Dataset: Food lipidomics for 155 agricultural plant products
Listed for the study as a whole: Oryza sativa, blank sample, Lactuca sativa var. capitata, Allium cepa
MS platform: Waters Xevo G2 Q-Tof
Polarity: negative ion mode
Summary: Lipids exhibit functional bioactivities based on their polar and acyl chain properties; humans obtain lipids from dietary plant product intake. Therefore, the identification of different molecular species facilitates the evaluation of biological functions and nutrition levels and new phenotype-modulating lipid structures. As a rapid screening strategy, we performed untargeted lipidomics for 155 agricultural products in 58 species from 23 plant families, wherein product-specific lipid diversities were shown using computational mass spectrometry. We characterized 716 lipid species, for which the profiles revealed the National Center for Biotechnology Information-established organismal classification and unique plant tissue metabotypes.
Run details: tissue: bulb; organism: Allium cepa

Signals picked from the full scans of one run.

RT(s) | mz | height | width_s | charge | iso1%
344 | 933.6978 | 4.6e2 | 5 | - | -
344 | 968.6893 | 4.3e2 | 1 | - | -
344 | 969.6714 | 4.1e2 | 2 | - | -
344 | 697.4861 | 3.5e2 | 4 | - | -
344 | 1122.7088 | 2.9e2 | 3 | - | -
344 | 918.7322 | 4.4e2 | 2 | - | -
344 | 870.7008 | 4.0e2 | 3 | - | -
344 | 142.8795 | 4.0e2 | 3 | - | -
344 | 1030.6921 | 4.6e2 | 1 | 1 | 82
344 | 843.6198 | 2.8e2 | 3 | - | -
344 | 1101.7403 | 2.4e2 | 4 | - | -
344 | 261.9966 | 2.2e2 | 2 | - | -
345 | 116.9282 | 5.3e2 | 1 | - | -
345 | 1005.7578 | 3.8e2 | 4 | - | -
345 | 1101.7160 | 3.5e2 | 3 | - | -
345 | 869.6462 | 4.7e2 | 1 | - | -
345 | 123.0544 | 2.1e2 | 4 | - | -
345 | 871.6175 | 5.9e2 | 2 | - | -
345 | 907.6760 | 5.5e2 | 2 | - | -
345 | 174.9565 | 3.2e2 | 3 | - | -
345 | 162.8440 | 2.3e2 | 2 | - | -
345 | 1063.7220 | 2.0e2 | 1 | - | -
346 | 978.7398 | 3.2e2 | 2 | - | -
346 | 909.6768 | 2.3e2 | 4 | - | -
346 | 886.6524 | 1.9e2 | 3 | - | -
346 | 1073.7373 | 4.1e2 | 3 | - | -
346 | 672.4677 | 4.0e2 | 2 | - | -
346 | 908.6720 | 3.3e2 | 2 | - | -
346 | 156.9806 | 2.0e2 | 4 | - | -
346 | 918.7139 | 2.0e2 | 2 | - | -
347 | 912.5449 | 2.3e2 | 3 | - | -
347 | 115.9202 | 2.0e2 | 3 | - | -
347 | 1100.7042 | 5.4e2 | 2 | - | -
347 | 859.6289 | 4.6e2 | 2 | 1 | 83
347 | 137.0080 | 2.9e2 | 3 | - | -
347 | 160.8427 | 1.8e2 | 3 | - | -
347 | 910.5901 | 2.8e2 | 1 | - | -
347 | 134.8938 | 1.8e2 | 2 | - | -
348 | 1074.7141 | 3.8e2 | 3 | - | -
348 | 767.4164 | 3.3e2 | 2 | - | -
348 | 697.4741 | 2.7e2 | 1 | - | -
348 | 136.0524 | 2.4e2 | 7 | - | -
348 | 886.6327 | 2.3e2 | 2 | - | -
348 | 485.2815 | 2.3e2 | 2 | - | -
348 | 1101.7252 | 3.0e2 | 2 | - | -
348 | 257.8170 | 3.7e2 | 2 | - | -
348 | 545.4579 | 3.7e2 | 1 | - | -
348 | 142.8851 | 3.5e2 | 3 | - | -
348 | 858.6272 | 4.0e2 | 2 | - | -
348 | 965.7395 | 3.1e2 | 3 | - | -
348 | 159.9806 | 2.9e2 | 3 | - | -
348 | 261.8950 | 2.2e2 | 3 | - | -
349 | 144.9229 | 3.8e2 | 2 | - | -
349 | 219.8442 | 5.4e2 | 3 | - | -
349 | 694.4553 | 5.4e2 | 4 | - | -
349 | 857.6253 | 4.0e2 | 3 | - | -
349 | 824.5937 | 2.3e2 | 2 | - | -
349 | 221.8419 | 5.7e2 | 3 | - | -
349 | 858.6487 | 6.2e2 | 2 | - | -
349 | 693.4498 | 5.6e2 | 7 | - | -
350 | 872.6267 | 4.3e2 | 5 | - | -
350 | 698.6212 | 3.4e2 | 1 | - | -
350 | 696.4684 | 2.5e2 | 2 | - | -
350 | 157.9342 | 2.0e2 | 2 | - | -
350 | 1008.7381 | 3.7e2 | 1 | - | -
350 | 559.4694 | 5.5e2 | 2 | - | -
350 | 718.6081 | 5.4e2 | 2 | - | -
350 | 221.8456 | 2.9e2 | 3 | - | -
351 | 695.4617 | 4.2e2 | 3 | - | -
351 | 859.6052 | 2.9e2 | 3 | - | -
351 | 142.8813 | 6.5e2 | 2 | - | -
351 | 136.0507 | 4.2e2 | 1 | - | -
351 | 843.5894 | 3.7e2 | 3 | - | -
351 | 1008.7233 | 2.4e2 | 2 | - | -
351 | 890.6767 | 2.4e2 | 4 | - | -
352 | 169.8748 | 2.1e2 | 2 | - | -
352 | 898.5731 | 2.1e2 | 2 | - | -
352 | 696.4603 | 1.8e2 | 2 | - | -
352 | 728.6398 | 5.0e2 | 2 | - | -
352 | 698.6217 | 4.2e2 | 2 | - | -
352 | 868.6052 | 2.4e2 | 3 | - | -
352 | 219.8449 | 4.7e2 | 8 | - | -
352 | 952.7264 | 3.8e2 | 3 | - | -
352 | 990.7495 | 3.6e2 | 4 | - | -
352 | 968.5832 | 2.4e2 | 3 | - | -
353 | 199.8056 | 3.9e2 | 4 | - | -
353 | 737.4486 | 3.6e2 | 1 | - | -
353 | 137.0075 | 3.7e2 | 2 | - | -
353 | 991.7567 | 2.7e2 | 2 | - | -
354 | 195.8122 | 6.5e2 | 10 | - | -
354 | 802.6161 | 5.1e2 | 1 | - | -
354 | 952.7370 | 5.1e2 | 5 | - | -
354 | 859.6235 | 3.3e2 | 2 | - | -
354 | 825.5895 | 2.8e2 | 1 | - | -
354 | 182.8369 | 1.8e2 | 2 | - | -
354 | 673.4834 | 1.8e2 | 4 | - | -
354 | 824.6152 | 4.3e2 | 2 | - | -
354 | 968.5923 | 2.4e2 | 1 | - | -
354 | 664.6311 | 2.4e2 | 2 | - | -
354 | 843.5874 | 4.5e2 | 2 | - | -
